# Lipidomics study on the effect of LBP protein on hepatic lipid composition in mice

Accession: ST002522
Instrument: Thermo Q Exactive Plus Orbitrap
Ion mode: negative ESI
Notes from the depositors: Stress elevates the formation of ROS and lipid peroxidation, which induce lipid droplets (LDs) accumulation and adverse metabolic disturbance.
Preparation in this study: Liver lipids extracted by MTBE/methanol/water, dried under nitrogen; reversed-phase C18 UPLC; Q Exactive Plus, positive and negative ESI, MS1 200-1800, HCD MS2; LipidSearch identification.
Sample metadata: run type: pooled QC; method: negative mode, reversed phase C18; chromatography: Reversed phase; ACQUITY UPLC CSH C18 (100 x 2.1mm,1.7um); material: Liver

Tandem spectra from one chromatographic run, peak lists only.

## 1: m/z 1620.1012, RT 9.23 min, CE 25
mz <- c(991.4779, 861.5448, 581.3082, 419.2546, 283.2623, 279.2313, 241.0103, 231.8981, 152.9940, 87.6557)
intensity <- c(3, 100, 7, 11, 17, 18, 16, 4, 5, 4)

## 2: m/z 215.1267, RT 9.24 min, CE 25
mz <- c(215.1260, 215.0569, 215.0468, 215.0079, 214.9593)
intensity <- c(1, 1, 1, 100, 1)

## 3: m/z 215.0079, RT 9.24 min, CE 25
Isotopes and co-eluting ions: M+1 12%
mz <- c(215.0564, 215.0079, 214.9592)
intensity <- c(1, 100, 1)

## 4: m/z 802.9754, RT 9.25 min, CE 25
mz <- c(742.5352, 480.3065, 279.2310, 255.2312, 168.0412)
intensity <- c(41, 6, 100, 31, 2)

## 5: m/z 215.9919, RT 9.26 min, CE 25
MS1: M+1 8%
mz <- c(215.9916, 144.0073)
intensity <- c(100, 2)

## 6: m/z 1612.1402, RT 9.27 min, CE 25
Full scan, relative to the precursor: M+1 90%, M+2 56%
mz <- c(793.5536, 792.5576, 768.5495, 743.5353, 742.5353, 303.2302, 281.2462, 280.2345, 279.2304, 255.2311)
intensity <- c(21, 17, 35, 16, 19, 50, 52, 16, 100, 16)

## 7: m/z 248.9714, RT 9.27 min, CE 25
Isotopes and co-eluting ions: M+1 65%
mz <- c(248.9711, 197.2245, 187.1530, 152.0803, 144.9057, 109.8539, 107.0288)
intensity <- c(100, 1, 1, 1, 1, 1, 1)

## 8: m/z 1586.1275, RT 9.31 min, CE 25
mz <- c(769.5526, 768.5505, 743.5406, 742.5353, 506.3228, 480.3067, 281.2468, 280.2342, 279.2309, 255.2309)
intensity <- c(2, 43, 3, 41, 3, 3, 24, 3, 100, 16)

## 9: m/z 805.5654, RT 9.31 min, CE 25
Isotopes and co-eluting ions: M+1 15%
mz <- c(745.5433, 744.5404, 743.5358, 282.2402, 281.2375, 280.2344, 279.2308, 257.2387, 256.2346, 255.2308)
intensity <- c(52, 27, 9, 14, 49, 100, 83, 14, 30, 24)

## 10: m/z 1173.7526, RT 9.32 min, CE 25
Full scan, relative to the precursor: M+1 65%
mz <- c(1173.7579, 354.4142, 338.6422, 301.5303, 227.1028, 112.3082, 103.5239, 87.6482)
intensity <- c(100, 9, 11, 19, 21, 9, 9, 11)

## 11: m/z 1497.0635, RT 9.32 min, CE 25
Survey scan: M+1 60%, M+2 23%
mz <- c(739.5058, 738.5036, 452.2757, 304.2336, 303.2307, 259.2409, 255.2310, 196.0366, 140.0102)
intensity <- c(5, 52, 10, 5, 100, 6, 41, 2, 3)

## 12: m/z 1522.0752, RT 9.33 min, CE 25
mz <- c(739.5082, 738.5028, 452.2758, 304.2334, 303.2307, 301.5528, 259.2410, 255.2310, 196.0363, 140.0099)
intensity <- c(5, 52, 9, 7, 100, 3, 7, 38, 3, 3)

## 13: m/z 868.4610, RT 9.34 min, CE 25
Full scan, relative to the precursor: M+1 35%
mz <- c(868.4620, 864.8831, 691.2135, 584.2209, 536.2261, 433.1869, 303.2303, 297.9992, 180.8861, 110.9417)
intensity <- c(100, 8, 9, 15, 44, 19, 32, 16, 8, 10)

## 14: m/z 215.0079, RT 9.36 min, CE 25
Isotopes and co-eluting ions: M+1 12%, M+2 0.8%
mz <- c(215.1270, 215.0079, 214.9588)
intensity <- c(1, 100, 1)

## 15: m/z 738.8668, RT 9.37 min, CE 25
mz <- c(452.2755, 303.2307, 259.2410, 255.2310, 196.0359, 140.0099)
intensity <- c(8, 100, 7, 41, 2, 3)

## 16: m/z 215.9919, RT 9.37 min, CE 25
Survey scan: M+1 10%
mz <- c(215.9917, 172.0022, 144.0069)
intensity <- c(100, 1, 2)

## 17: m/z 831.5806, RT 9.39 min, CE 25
mz <- c(771.5630, 770.5540, 689.1808, 328.2342, 283.2531, 282.2488, 281.2413, 280.2348, 279.2301, 144.9086)
intensity <- c(66, 23, 11, 11, 16, 51, 56, 100, 88, 11)

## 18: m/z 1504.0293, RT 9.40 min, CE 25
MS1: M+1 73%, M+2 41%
mz <- c(764.5185, 738.5042, 478.2921, 452.2744, 303.2307, 301.5396, 281.2466, 259.2418, 255.2312, 140.0100)
intensity <- c(32, 29, 4, 5, 100, 7, 21, 5, 25, 4)

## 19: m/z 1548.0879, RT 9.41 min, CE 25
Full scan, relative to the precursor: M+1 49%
mz <- c(765.5200, 764.5183, 739.5094, 738.5045, 304.2345, 303.2308, 301.5326, 281.2471, 259.2421, 255.2311)
intensity <- c(10, 22, 16, 16, 26, 100, 9, 21, 8, 23)

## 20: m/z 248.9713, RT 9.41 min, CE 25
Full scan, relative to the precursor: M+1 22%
mz <- c(248.9713, 217.8124, 215.2280)
intensity <- c(100, 1, 1)

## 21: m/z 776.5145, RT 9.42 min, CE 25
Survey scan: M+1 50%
mz <- c(716.5165, 466.2893, 327.2305, 283.2379, 281.2431, 280.2346, 279.2310, 269.2469, 255.2316, 253.2155)
intensity <- c(18, 15, 100, 39, 14, 15, 11, 76, 16, 36)

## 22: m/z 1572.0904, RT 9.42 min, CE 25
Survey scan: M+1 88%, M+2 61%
mz <- c(764.5200, 478.2942, 468.9093, 304.2338, 303.2307, 301.5465, 281.2454, 229.4642, 87.6516, 80.5501)
intensity <- c(38, 6, 5, 7, 100, 5, 33, 10, 6, 5)

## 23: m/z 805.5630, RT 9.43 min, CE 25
mz <- c(745.5463, 744.5457, 281.2371, 280.2340, 279.2299, 257.2368, 256.2344, 255.2313, 223.9646, 123.9433)
intensity <- c(40, 22, 52, 100, 79, 10, 22, 27, 9, 9)

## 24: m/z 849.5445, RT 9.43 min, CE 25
mz <- c(849.5390, 765.5215, 762.5104, 434.2746, 433.2687, 303.2312, 298.2821, 297.2779, 152.9937, 78.9576)
intensity <- c(42, 23, 41, 21, 48, 30, 31, 100, 58, 25)

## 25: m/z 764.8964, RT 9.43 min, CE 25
mz <- c(478.2910, 303.2307, 281.2466, 259.2414, 196.0359, 140.0099)
intensity <- c(8, 100, 45, 7, 3, 4)

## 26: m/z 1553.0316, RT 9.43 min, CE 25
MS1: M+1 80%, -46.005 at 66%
mz <- c(765.5227, 764.5189, 699.4927, 478.2922, 304.2349, 303.2310, 282.2497, 281.2464, 259.2407, 78.9573)
intensity <- c(4, 46, 5, 10, 6, 100, 4, 49, 6, 4)

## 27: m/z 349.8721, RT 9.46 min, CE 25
mz <- c(349.8723, 325.6916, 144.8901, 126.9032)
intensity <- c(100, 2, 3, 8)

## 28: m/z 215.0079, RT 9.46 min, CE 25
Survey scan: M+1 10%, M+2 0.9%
mz <- c(215.0560, 215.0079, 214.9587)
intensity <- c(1, 100, 1)

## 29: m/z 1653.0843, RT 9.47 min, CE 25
mz <- c(888.5546, 887.5604, 581.3059, 419.2529, 305.2463, 283.2619, 241.0102, 222.9989, 152.9940, 78.9573)
intensity <- c(6, 100, 6, 11, 17, 19, 17, 3, 4, 3)

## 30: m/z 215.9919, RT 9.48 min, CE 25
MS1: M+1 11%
mz <- c(215.9915, 144.0073)
intensity <- c(100, 2)

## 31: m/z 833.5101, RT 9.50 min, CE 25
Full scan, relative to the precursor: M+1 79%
mz <- c(772.5590, 765.5216, 308.2565, 307.2537, 306.2495, 305.2464, 304.2339, 303.2307, 281.2468, 256.2338)
intensity <- c(28, 47, 24, 50, 57, 28, 62, 100, 39, 21)

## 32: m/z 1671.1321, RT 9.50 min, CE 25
mz <- c(888.5556, 887.5599, 581.3053, 419.2524, 305.2463, 283.2621, 241.0098, 222.9991, 152.9941, 78.9573)
intensity <- c(6, 100, 8, 11, 21, 18, 18, 4, 4, 4)

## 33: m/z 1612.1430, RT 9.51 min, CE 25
mz <- c(828.5731, 769.5543, 768.5497, 480.3055, 306.2497, 305.2461, 279.2299, 255.2308, 85.3935)
intensity <- c(3, 7, 74, 7, 4, 100, 2, 34, 2)

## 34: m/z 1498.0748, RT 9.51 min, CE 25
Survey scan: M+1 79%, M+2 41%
mz <- c(714.5035, 452.2762, 279.2307, 255.2309)
intensity <- c(49, 5, 100, 32)

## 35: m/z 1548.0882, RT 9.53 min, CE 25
mz <- c(1169.6571, 764.5189, 763.5156, 400.2047, 303.2304, 301.5335, 281.2473, 279.2298, 255.2313, 87.6549)
intensity <- c(11, 64, 11, 13, 100, 27, 45, 24, 28, 12)

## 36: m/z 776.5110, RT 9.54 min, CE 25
mz <- c(466.2913, 327.2307, 283.2402, 281.2458, 269.2466, 255.2307, 253.2154, 229.1943, 196.0361, 140.0102)
intensity <- c(16, 100, 45, 8, 85, 7, 12, 6, 6, 7)

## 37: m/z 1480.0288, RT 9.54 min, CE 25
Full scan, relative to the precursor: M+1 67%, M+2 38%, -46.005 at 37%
mz <- c(1458.8676, 909.4711, 764.5138, 714.5033, 466.3791, 303.2308, 281.2478, 279.2305, 255.2315, 101.9093)
intensity <- c(9, 10, 44, 35, 9, 65, 11, 100, 41, 9)

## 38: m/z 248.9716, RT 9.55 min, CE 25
mz <- c(248.9713, 180.0861, 85.8817, 81.9021, 81.0819)
intensity <- c(100, 1, 1, 1, 1)

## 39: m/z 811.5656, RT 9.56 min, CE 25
mz <- c(724.4951, 437.2638, 420.2572, 419.2536, 304.2345, 303.2307, 284.2658, 283.2623, 152.9939, 78.9573)
intensity <- c(90, 24, 46, 53, 47, 62, 60, 100, 64, 25)

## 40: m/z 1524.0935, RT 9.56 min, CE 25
mz <- c(740.5207, 715.5099, 714.5037, 452.2726, 281.2469, 280.2343, 279.2309, 255.2309, 140.0101)
intensity <- c(7, 4, 32, 5, 6, 4, 100, 27, 2)

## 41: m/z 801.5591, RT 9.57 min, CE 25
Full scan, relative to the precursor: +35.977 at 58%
mz <- c(801.5609, 348.4000, 309.2780, 281.2462, 280.2306, 197.2215, 158.1806, 144.8999)
intensity <- c(52, 9, 96, 100, 9, 7, 9, 9)

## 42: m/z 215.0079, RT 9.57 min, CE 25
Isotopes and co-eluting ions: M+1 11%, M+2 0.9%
mz <- c(215.0078, 214.9581)
intensity <- c(100, 1)

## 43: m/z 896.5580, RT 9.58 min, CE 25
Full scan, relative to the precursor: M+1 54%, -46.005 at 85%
mz <- c(825.2234, 768.5507, 729.7098, 405.7253, 305.2463, 303.2349, 255.2314, 112.9838)
intensity <- c(3, 3, 3, 3, 3, 3, 3, 100)

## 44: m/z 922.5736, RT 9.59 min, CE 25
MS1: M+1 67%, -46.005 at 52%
mz <- c(871.4528, 822.6525, 256.9947, 126.9033, 112.9839)
intensity <- c(3, 3, 3, 5, 100)

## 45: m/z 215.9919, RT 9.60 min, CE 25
mz <- c(215.9914, 144.0071)
intensity <- c(100, 3)

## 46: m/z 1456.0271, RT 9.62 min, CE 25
mz <- c(740.5146, 714.5037, 573.3204, 455.3336, 281.2465, 279.2312, 255.2305, 201.9543, 144.8931, 87.0073)
intensity <- c(24, 22, 4, 4, 17, 100, 16, 4, 4, 4)

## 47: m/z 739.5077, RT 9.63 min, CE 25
mz <- c(739.5059, 453.2767, 452.2764, 304.2340, 303.2304, 260.2450, 259.2392, 256.2343, 255.2308, 140.0093)
intensity <- c(33, 6, 7, 78, 100, 6, 7, 28, 52, 4)

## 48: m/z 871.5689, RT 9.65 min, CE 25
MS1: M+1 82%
mz <- c(567.3317, 563.2472, 409.1808, 405.2755, 303.2297, 279.2308, 241.0094, 112.9840)
intensity <- c(30, 22, 20, 82, 100, 41, 49, 60)

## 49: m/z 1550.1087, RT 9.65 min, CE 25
mz <- c(741.5196, 740.5191, 478.2908, 301.5542, 282.2482, 281.2466, 280.2340, 279.2309, 140.0101)
intensity <- c(5, 40, 4, 4, 2, 36, 6, 100, 3)

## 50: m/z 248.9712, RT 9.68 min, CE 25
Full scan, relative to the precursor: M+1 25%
mz <- c(248.9713, 197.2182, 112.9838, 86.0218)
intensity <- c(100, 1, 2, 1)

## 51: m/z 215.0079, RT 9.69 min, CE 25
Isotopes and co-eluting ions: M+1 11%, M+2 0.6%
mz <- c(215.0562, 215.0079, 214.9594)
intensity <- c(1, 100, 1)

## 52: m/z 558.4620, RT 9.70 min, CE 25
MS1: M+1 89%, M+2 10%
mz <- c(558.4572, 496.4584, 461.0206, 301.5573, 301.5225, 226.7068, 226.6811, 121.3533, 105.2913, 85.3166)
intensity <- c(100, 7, 5, 9, 6, 7, 8, 5, 4, 4)

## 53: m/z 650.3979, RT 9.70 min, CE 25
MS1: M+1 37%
mz <- c(324.2416, 217.9659, 126.9031, 90.0735)
intensity <- c(3, 3, 100, 3)

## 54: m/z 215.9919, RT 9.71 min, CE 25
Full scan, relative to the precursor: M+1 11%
mz <- c(215.9918, 144.0068)
intensity <- c(100, 2)

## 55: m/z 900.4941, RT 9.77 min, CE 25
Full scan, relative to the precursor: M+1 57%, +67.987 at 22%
mz <- c(832.5065, 764.6653, 764.5189, 329.2464, 303.2301, 301.2156, 283.2619, 255.2302, 241.0100, 112.9840)
intensity <- c(12, 9, 100, 56, 15, 41, 22, 24, 8, 11)

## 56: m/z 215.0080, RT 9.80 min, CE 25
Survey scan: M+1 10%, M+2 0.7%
mz <- c(215.0573, 215.0467, 215.0079)
intensity <- c(1, 1, 100)

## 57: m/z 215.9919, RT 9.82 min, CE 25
mz <- c(215.9915, 144.0071)
intensity <- c(100, 2)

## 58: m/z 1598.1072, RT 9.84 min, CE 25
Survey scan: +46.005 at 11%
mz <- c(764.5189, 452.2771, 329.2464, 303.2304, 301.2148, 285.2566, 283.2630, 255.2608, 255.2313, 140.0100)
intensity <- c(81, 12, 100, 10, 15, 23, 12, 4, 45, 4)

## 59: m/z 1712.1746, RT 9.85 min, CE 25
mz <- c(878.5886, 819.5662, 818.5657, 508.3371, 327.2305, 283.2682, 283.2360, 229.1945, 168.0412, 90.9510)
intensity <- c(3, 5, 100, 14, 87, 40, 12, 4, 3, 4)

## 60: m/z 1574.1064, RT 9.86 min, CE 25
mz <- c(741.5197, 740.5193, 452.2765, 306.2497, 305.2464, 301.5313, 281.2469, 279.2307, 255.2310, 140.0101)
intensity <- c(4, 52, 6, 3, 100, 2, 4, 11, 34, 2)

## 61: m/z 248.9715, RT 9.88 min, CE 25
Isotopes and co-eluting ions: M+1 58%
mz <- c(248.9714, 236.0913, 202.2128, 110.9270)
intensity <- c(100, 1, 1, 1)

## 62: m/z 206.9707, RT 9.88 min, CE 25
mz <- c(206.9708, 164.8932, 162.9809, 161.0446, 121.0279, 118.9911, 110.9325)
intensity <- c(43, 2, 100, 3, 6, 15, 2)

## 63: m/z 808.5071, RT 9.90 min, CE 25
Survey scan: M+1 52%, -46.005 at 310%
mz <- c(740.5168, 375.4206, 344.7697, 305.2466, 283.2612, 281.2466, 279.2313, 277.2159, 255.2307, 144.8920)
intensity <- c(58, 6, 7, 100, 9, 7, 20, 19, 30, 6)

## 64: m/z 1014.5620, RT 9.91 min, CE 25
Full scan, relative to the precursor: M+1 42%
mz <- c(717.3947, 290.1806, 180.9708, 144.8914, 112.9838, 110.9309)
intensity <- c(5, 4, 10, 6, 100, 5)

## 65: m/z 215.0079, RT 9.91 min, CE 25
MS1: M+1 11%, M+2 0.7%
mz <- c(215.0564, 215.0078)
intensity <- c(1, 100)

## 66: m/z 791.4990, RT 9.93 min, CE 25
mz <- c(723.5132, 437.2845, 330.2495, 329.2463, 304.2343, 303.2308, 286.2605, 285.2563, 282.2501, 281.2466)
intensity <- c(50, 9, 74, 100, 63, 70, 17, 23, 36, 59)

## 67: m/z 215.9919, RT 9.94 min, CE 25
mz <- c(215.9915, 144.0071)
intensity <- c(100, 2)

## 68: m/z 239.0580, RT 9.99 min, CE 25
mz <- c(239.0599, 223.0264, 195.1366, 91.0203)
intensity <- c(3, 100, 2, 3)

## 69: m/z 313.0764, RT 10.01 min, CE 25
mz <- c(297.0458, 269.2095, 255.2306, 92.9996, 91.0203, 75.0069)
intensity <- c(8, 3, 4, 11, 100, 18)

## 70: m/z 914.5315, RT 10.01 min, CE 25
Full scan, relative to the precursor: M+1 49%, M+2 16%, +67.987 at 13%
mz <- c(778.3105, 762.9188, 283.2628, 241.0107, 180.9713, 112.9838, 110.9394, 97.1292)
intensity <- c(3, 3, 3, 3, 10, 100, 3, 2)

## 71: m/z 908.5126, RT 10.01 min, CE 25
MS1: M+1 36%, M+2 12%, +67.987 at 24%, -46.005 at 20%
mz <- c(828.1979, 654.4733, 523.2518, 296.8673, 174.9540, 158.8988, 146.9595, 118.9644)
intensity <- c(3, 3, 3, 3, 100, 3, 24, 5)

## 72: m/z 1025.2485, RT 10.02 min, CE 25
mz <- c(773.0176, 297.0458, 239.0578, 223.0265, 165.0390, 149.0079, 92.9997, 91.0203)
intensity <- c(4, 6, 16, 57, 100, 26, 5, 37)

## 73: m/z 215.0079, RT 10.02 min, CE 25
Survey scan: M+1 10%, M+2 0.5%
mz <- c(215.0558, 215.0078, 214.9588)
intensity <- c(1, 100, 1)

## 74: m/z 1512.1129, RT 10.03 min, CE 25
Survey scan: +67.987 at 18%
mz <- c(778.5520, 718.6852, 718.5350, 717.5793, 716.5751, 715.5688, 480.3062, 301.5473, 255.2311, 168.0413)
intensity <- c(6, 2, 65, 11, 19, 9, 5, 5, 100, 3)

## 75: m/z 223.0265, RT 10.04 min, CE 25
mz <- c(223.0264, 179.1065, 168.0576, 163.0026, 110.9438, 83.0885)
intensity <- c(100, 2, 1, 1, 2, 1)

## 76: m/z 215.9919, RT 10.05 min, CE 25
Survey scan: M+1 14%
mz <- c(215.9919, 144.0068)
intensity <- c(100, 2)

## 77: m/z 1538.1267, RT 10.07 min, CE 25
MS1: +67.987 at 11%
mz <- c(744.5494, 718.5343, 717.5791, 716.5757, 715.5745, 480.3057, 301.5320, 281.2463, 255.2312, 168.0417)
intensity <- c(58, 51, 44, 89, 51, 8, 8, 65, 100, 10)

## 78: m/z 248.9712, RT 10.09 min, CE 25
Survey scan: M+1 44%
mz <- c(248.9713, 148.5118, 107.2695, 98.2800)
intensity <- c(100, 1, 1, 1)

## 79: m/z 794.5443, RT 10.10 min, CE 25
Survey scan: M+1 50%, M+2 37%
mz <- c(744.5497, 480.3060, 305.2465, 303.2314, 283.2623, 281.2468, 281.2107, 255.2311, 227.0530, 168.0398)
intensity <- c(49, 6, 2, 17, 9, 100, 3, 32, 5, 3)

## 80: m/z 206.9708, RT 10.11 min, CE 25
mz <- c(206.9709, 164.8941, 162.9810, 161.0437, 121.0280, 118.9911)
intensity <- c(41, 3, 100, 3, 5, 14)

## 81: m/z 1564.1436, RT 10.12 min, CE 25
mz <- c(804.5771, 744.5507, 480.3058, 281.2465, 255.2310, 82.7269)
intensity <- c(4, 82, 6, 100, 32, 3)

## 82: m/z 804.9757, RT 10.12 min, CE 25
mz <- c(744.5504, 480.3061, 281.2465, 255.2310, 168.0413)
intensity <- c(40, 5, 100, 32, 3)

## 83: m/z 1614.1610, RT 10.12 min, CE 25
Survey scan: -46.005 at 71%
mz <- c(794.5664, 744.5507, 744.4087, 508.3386, 303.2694, 303.2307, 301.5502, 283.2631, 281.2465, 255.2313)
intensity <- c(81, 83, 7, 6, 6, 99, 12, 30, 100, 31)

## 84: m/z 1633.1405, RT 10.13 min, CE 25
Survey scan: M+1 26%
mz <- c(744.5525, 301.5314, 281.2473, 255.2306, 112.9838)
intensity <- c(12, 3, 19, 5, 100)

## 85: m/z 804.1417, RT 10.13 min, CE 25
mz <- c(733.3915, 281.2465, 185.9644, 158.7988, 102.9027)
intensity <- c(77, 100, 61, 75, 77)

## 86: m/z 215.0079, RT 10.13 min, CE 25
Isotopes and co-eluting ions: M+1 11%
mz <- c(215.1271, 215.0079, 214.9583)
intensity <- c(1, 100, 1)

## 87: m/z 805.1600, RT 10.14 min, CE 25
mz <- c(744.5506, 480.3065, 281.2466, 255.2310, 168.0412)
intensity <- c(43, 5, 100, 33, 2)

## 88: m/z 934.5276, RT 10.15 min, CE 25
mz <- c(755.5063, 748.5358, 634.9916, 606.1934, 391.3782, 174.9541, 153.9227, 146.9590)
intensity <- c(7, 7, 6, 6, 7, 100, 7, 30)

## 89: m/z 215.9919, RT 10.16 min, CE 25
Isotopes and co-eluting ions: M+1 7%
mz <- c(215.9915, 144.0072)
intensity <- c(100, 3)

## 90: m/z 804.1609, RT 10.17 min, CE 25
mz <- c(352.6952, 307.0745, 281.2452, 255.2294, 145.1638, 131.9695, 90.0455, 84.8861, 76.0938)
intensity <- c(55, 52, 100, 54, 48, 41, 50, 47, 47)

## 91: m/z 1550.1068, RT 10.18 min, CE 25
mz <- c(791.5391, 790.5346, 480.3068, 328.2345, 327.2307, 283.2677, 283.2354, 229.1937, 196.0360, 140.0099)
intensity <- c(11, 83, 18, 6, 100, 58, 14, 5, 4, 5)

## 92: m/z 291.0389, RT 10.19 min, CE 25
mz <- c(291.0391, 229.5105)
intensity <- c(100, 4)

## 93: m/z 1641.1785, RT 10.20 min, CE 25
mz <- c(820.5797, 794.5655, 770.5659, 744.5438, 508.3339, 303.2307, 301.5396, 283.2621, 281.2466, 279.2302)
intensity <- c(7, 58, 62, 5, 7, 81, 10, 34, 100, 7)

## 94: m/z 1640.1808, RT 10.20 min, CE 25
mz <- c(820.5798, 794.5631, 770.5635, 744.5480, 303.2309, 284.6919, 283.2642, 281.2466, 231.6707, 168.0427)
intensity <- c(9, 73, 84, 9, 97, 8, 36, 100, 8, 9)

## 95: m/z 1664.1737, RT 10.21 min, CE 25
mz <- c(854.5861, 794.5656, 508.3377, 303.2307, 301.5349, 283.2621, 259.2416, 168.0414, 88.2843)
intensity <- c(3, 76, 10, 100, 2, 36, 6, 2, 3)

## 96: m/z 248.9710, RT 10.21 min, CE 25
mz <- c(248.9713, 153.1328, 136.8235)
intensity <- c(100, 1, 1)

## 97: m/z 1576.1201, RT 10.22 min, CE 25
mz <- c(791.5396, 790.5348, 766.5322, 480.3077, 331.2621, 327.2307, 283.2686, 283.2367, 255.2322, 140.0099)
intensity <- c(9, 91, 20, 15, 29, 100, 54, 19, 11, 8)

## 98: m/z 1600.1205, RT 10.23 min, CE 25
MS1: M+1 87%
mz <- c(790.5350, 701.5144, 480.3070, 327.2305, 301.5525, 283.2676, 283.2350, 196.0357, 152.9940, 140.0105)
intensity <- c(98, 4, 17, 100, 6, 62, 14, 4, 5, 6)

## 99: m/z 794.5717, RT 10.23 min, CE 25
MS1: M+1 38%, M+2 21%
mz <- c(794.5648, 508.3370, 303.2307, 283.2624, 259.2414, 224.0676, 168.0413)
intensity <- c(22, 8, 100, 44, 8, 2, 4)

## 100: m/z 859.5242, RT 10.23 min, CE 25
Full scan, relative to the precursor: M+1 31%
mz <- c(798.5744, 791.5398, 328.2334, 327.2309, 306.2410, 305.2367, 304.2343, 303.2306, 284.2706, 283.2668)
intensity <- c(19, 96, 64, 100, 15, 38, 47, 26, 46, 72)

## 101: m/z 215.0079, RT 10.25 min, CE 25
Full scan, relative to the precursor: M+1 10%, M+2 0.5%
mz <- c(215.1268, 215.0564, 215.0079)
intensity <- c(1, 1, 100)

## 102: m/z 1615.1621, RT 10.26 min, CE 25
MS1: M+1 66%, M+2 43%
mz <- c(795.5693, 794.5663, 745.5541, 744.5507, 508.3382, 304.2360, 303.2308, 283.2625, 281.2468, 255.2316)
intensity <- c(9, 67, 6, 77, 7, 6, 100, 38, 94, 31)

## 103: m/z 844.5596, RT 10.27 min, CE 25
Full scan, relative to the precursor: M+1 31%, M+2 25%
mz <- c(794.5621, 776.5579, 508.3377, 326.7388, 305.2494, 303.2695, 303.2309, 283.2621, 281.2460, 87.8895)
intensity <- c(43, 9, 7, 5, 7, 7, 100, 31, 5, 5)

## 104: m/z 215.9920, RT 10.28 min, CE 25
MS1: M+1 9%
mz <- c(215.9913, 144.0069)
intensity <- c(100, 2)

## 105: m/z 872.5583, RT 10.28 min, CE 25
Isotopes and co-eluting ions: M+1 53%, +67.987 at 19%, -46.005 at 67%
mz <- c(552.5449, 256.7484, 218.1355, 184.7909, 168.0295, 112.9839, 81.0122)
intensity <- c(3, 3, 2, 2, 3, 100, 2)

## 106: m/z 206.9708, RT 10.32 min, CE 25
mz <- c(206.9707, 164.8937, 162.9810, 121.0280, 118.9912)
intensity <- c(45, 3, 100, 4, 17)

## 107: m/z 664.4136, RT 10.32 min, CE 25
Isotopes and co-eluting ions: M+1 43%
mz <- c(126.9031)
intensity <- c(100)

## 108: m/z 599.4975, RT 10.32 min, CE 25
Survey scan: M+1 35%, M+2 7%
mz <- c(422.4402, 411.2188, 289.7812, 227.1841, 98.9855)
intensity <- c(36, 42, 38, 100, 32)

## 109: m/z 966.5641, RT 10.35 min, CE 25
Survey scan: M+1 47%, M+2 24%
mz <- c(884.3259, 180.9708, 159.9613, 112.9839, 84.9010)
intensity <- c(5, 11, 5, 100, 4)

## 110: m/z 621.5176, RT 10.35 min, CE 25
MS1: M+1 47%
mz <- c(301.5692, 301.5267, 212.4792, 147.8136, 136.8688, 126.2323, 102.1826, 98.2757, 87.6616, 84.5264)
intensity <- c(46, 100, 21, 20, 23, 21, 21, 21, 25, 19)

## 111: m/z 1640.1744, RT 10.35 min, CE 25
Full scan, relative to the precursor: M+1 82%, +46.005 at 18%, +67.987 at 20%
mz <- c(794.5588, 793.6159, 770.5610, 584.6056, 307.3132, 303.2315, 283.2630, 279.2309, 228.9434, 110.9440)
intensity <- c(64, 36, 81, 14, 15, 97, 58, 100, 21, 15)

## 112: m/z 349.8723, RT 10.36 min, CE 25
mz <- c(349.8723, 152.1844, 144.8976, 126.9032, 119.0924)
intensity <- c(100, 3, 2, 10, 2)

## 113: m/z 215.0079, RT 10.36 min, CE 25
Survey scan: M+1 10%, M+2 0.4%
mz <- c(215.1268, 215.0079, 214.9588)
intensity <- c(1, 100, 1)

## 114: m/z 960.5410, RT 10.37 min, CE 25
mz <- c(391.9466, 282.9233, 174.9544, 168.0364, 146.9590)
intensity <- c(5, 5, 100, 5, 36)

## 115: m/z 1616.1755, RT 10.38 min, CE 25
mz <- c(830.5877, 771.5695, 770.5650, 508.3365, 283.2618, 280.2339, 279.2306, 85.6174)
intensity <- c(3, 4, 71, 6, 32, 2, 100, 3)

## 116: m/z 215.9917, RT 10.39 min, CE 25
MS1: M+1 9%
mz <- c(215.9918, 144.0072)
intensity <- c(100, 2)

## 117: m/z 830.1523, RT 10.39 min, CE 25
mz <- c(573.5383, 279.2302, 149.9945, 144.9050)
intensity <- c(84, 100, 83, 82)

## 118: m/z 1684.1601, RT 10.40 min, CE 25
mz <- c(770.5676, 592.2795, 363.2132, 301.5506, 279.2297, 117.1857, 112.9835, 98.2780, 83.3360, 78.6776)
intensity <- c(13, 11, 11, 38, 20, 11, 100, 11, 12, 10)
